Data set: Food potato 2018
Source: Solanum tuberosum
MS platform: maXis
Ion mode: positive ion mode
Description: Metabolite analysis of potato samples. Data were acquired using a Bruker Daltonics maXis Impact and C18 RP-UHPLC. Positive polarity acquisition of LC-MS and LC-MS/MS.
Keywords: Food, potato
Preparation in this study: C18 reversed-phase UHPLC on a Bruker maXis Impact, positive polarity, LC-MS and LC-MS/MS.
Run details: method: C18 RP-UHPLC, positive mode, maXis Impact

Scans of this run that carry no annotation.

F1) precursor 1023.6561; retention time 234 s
[110.0700/11 120.0779/13 130.0639/11 159.0897/28 166.0600/8 183.1455/10 221.0996/58 249.0949/100 250.0994/8 281.1449/8 320.1320/32 378.1997/11 435.1574/79 436.1623/16 1019.1504/12 1019.4034/10 1019.6506/10 1023.6541/77]

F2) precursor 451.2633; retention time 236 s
[85.0276/13 114.0897/4 129.0520/8 147.0615/3 147.1148/3 157.0998/5 253.1914/14 254.1938/4 271.2027/11 396.3228/11 397.3244/4 414.3331/100 415.3362/31 416.3383/4]

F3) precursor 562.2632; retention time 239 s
[104.0520/18 129.0991/8 144.0782/100 145.0830/12 157.0934/7 171.0894/68 172.0932/12 182.0578/10 205.0964/14 233.0919/6 239.0773/6 240.0922/8 243.0771/20 263.1408/16 282.1211/6 300.1298/12 402.1652/10 560.3896/13]

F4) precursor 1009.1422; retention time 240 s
[120.0784/17 130.0636/19 136.0736/10 159.0893/38 175.1049/17 221.1006/51 233.1257/21 249.0955/80 250.0967/11 261.1197/10 320.1322/32 435.1582/100 435.2170/11 436.1607/17 868.4963/9 990.1356/9 990.3853/11 1009.1405/56]

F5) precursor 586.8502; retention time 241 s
[85.0277/5 129.0525/9 147.0629/8 396.3223/6 398.3376/100 399.3413/31 400.3446/4 445.7424/32 446.2443/16 446.7463/5 560.3889/22 561.3916/7]

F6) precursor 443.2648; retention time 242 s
[85.0274/5 129.0524/4 398.3373/100 399.3411/31 400.3450/4]

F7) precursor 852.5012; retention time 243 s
[850.4855/8 852.5020/100]

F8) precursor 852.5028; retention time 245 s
[850.4865/1 852.5031/100]

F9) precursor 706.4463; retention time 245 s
[704.4296/2 706.4458/100]

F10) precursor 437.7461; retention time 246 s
[71.0487/5 85.0275/12 98.0953/5 129.0534/10 129.1013/5 147.0591/4 398.3391/100 399.3407/31 400.3432/7 437.7443/5]

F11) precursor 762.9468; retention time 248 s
[86.0955/50 169.0955/42 173.1264/85 187.1424/47 201.1212/23 215.1371/29 245.1836/46 252.1318/100 270.1421/74 365.2165/19 383.2258/22 514.3196/68 515.3240/22 631.8528/36 632.3555/25 640.8599/27 641.3593/22 688.3979/19]

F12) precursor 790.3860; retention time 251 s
[110.0698/21 120.0785/27 129.1007/18 166.0854/18 173.1259/34 217.1304/70 245.1264/100 247.1426/20 265.1522/36 338.1788/21 344.1950/41 509.2725/58 510.2762/31 570.7825/18 658.8142/23 707.8453/32 708.3476/31 790.3861/39]

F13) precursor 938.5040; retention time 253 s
[894.5145/7 895.5182/3 896.5200/1 938.5037/100]

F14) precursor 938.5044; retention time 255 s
[145.0476/1 163.0594/1 894.5152/8 895.5179/4 896.5192/1 935.9745/1 936.4807/1 938.5037/100]

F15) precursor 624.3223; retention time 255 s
[477.9854/4 540.0020/11 558.0123/4 622.0242/100]

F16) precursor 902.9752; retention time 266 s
[120.0790/47 229.1163/58 258.1054/52 276.1317/100 357.1740/68 375.1857/84 405.1725/62 509.2622/36 518.2633/44 522.2531/53 543.7923/30 558.7967/48 860.9526/44 861.4551/50 875.9599/73 876.4619/95 876.9618/48 902.9791/39]

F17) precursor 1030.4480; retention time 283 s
[86.0939/11 116.0684/51 120.0788/60 129.1028/7 136.0744/25 177.1010/100 178.1014/11 187.1428/9 205.0945/20 215.1382/7 229.1538/36 234.1431/13 237.1206/23 260.1367/7 286.0998/8 288.1246/10 306.1428/16 1030.4388/10]

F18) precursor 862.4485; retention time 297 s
[862.4533/100]

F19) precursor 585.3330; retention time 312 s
[123.1138/21 159.0621/9 202.1040/39 216.1205/56 228.1211/6 324.2136/29 325.2157/7 331.1814/6 371.2141/100 372.2202/20 397.2285/11 585.3324/64]

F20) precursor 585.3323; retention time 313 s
[99.0430/3 102.0900/7 123.1157/11 159.0647/9 176.0860/4 216.1210/100 217.1236/15 242.1319/5 371.2164/10 558.0120/3 585.3368/19]

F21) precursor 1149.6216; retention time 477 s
[162.0748/9 261.0356/10 552.4968/100 553.4999/38 554.5023/6 598.1357/12 1149.6255/14]

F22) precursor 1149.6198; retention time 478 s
[162.0758/7 261.0362/8 552.4967/100 553.5009/34 554.5043/6 598.1351/10 1149.6215/11]

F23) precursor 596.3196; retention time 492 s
[98.0588/5 126.0549/37 127.0367/8 138.0527/100 139.0572/7 144.0635/23 168.0636/14 186.0743/17 204.0859/19 261.0360/11 262.2534/7 263.2568/5 280.2638/18 298.2703/17 552.5003/59 553.4981/33]

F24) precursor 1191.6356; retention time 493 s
[186.0750/3 204.0857/11 552.4971/100 553.5003/34 554.5031/8]

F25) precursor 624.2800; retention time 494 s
[477.9870/4 540.0052/10 558.0167/4 622.0264/100]

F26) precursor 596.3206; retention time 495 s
[109.0264/6 126.0538/23 138.0539/100 139.0594/10 144.0643/38 168.0631/24 186.0740/27 204.0848/36 205.0878/7 245.2238/8 262.2519/14 280.2640/8 281.2677/6 298.2754/20 534.4920/9 552.4950/79 553.5004/39 554.5089/10]

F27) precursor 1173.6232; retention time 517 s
[138.0527/4 168.0646/4 186.0741/6 204.0858/18 262.2516/14 516.4771/36 517.4809/11 534.4859/100 535.4900/36 536.4929/7 776.5050/4 952.5343/9 953.5388/4]

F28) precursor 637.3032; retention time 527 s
[138.0514/5 393.0832/3 449.1482/21 450.1390/4 581.2383/7 582.2447/3 637.3029/100]

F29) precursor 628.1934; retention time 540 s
[167.0549/7 223.0627/54 224.0620/15 225.0429/27 266.9976/10 281.0498/15 285.0078/42 286.0094/11 297.0786/7 299.0610/56 300.0610/14 355.0693/100 356.0694/35 357.0665/18 359.0274/27 360.0243/7 371.0996/23 429.0879/9]

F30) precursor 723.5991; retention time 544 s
[723.5983/100]

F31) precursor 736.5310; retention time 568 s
[482.3051/1 736.5319/100]

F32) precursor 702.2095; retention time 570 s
[167.0541/9 223.0614/46 225.0424/24 281.0524/13 285.0085/26 297.0803/18 299.0606/59 300.0614/11 341.0174/10 355.0701/100 356.0708/34 357.0657/19 359.0286/49 360.0298/15 371.1005/26 372.1002/11 429.0896/15 430.0882/9]

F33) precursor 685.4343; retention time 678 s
[685.4348/100]

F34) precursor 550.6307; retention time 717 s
[298.3467/4 550.6291/100]

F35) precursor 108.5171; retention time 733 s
[57.9361/100 74.9419/19 88.0050/58 92.9492/18 97.0102/68 99.9480/23 101.9470/30 102.9556/21 106.0148/34]
